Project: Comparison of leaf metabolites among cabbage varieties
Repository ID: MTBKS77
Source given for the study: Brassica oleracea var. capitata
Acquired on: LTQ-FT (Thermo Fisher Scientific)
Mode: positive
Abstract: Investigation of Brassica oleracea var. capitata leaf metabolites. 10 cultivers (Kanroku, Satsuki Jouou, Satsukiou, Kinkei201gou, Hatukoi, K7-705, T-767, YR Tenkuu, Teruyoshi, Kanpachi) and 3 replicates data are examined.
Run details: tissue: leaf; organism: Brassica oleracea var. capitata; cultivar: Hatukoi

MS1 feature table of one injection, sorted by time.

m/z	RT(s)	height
834.407	1752	1.2e4
381.035	1754	3.0e4
380.022	1754	2.6e4
610.305	1754	1.0e4
391.284	1754	9.6e3
1141.657	1754	8.2e3
241.074	1756	1.9e4
540.604	1756	1.2e4
812.418	1759	1.5e4
267.236	1761	1.0e4
380.028	1763	2.8e4
836.536	1763	9.6e3
199.029	1765	1.1e4
249.206	1767	2.0e4
1495.819	1767	1.2e4
376.042	1769	4.7e4
308.000	1769	1.8e4
470.357	1772	3.2e4
657.265	1772	8.0e3
610.274	1774	1.6e4
811.878	1774	8.6e3
382.029	1776	2.1e4
224.185	1776	1.6e4
707.463	1778	1.2e4
551.853	1780	2.1e4
469.347	1780	1.1e4
239.211	1780	9.8e3
608.267	1780	9.4e3
315.093	1782	8.3e3
142.097	1784	1.3e4
267.236	1784	8.9e3
818.412	1787	2.4e4
308.000	1787	1.6e4
309.997	1789	1.8e4
686.483	1789	9.5e3
810.955	1789	8.7e3
811.401	1791	2.5e4
382.029	1793	2.5e4
381.035	1794	3.3e4
640.286	1794	1.1e4
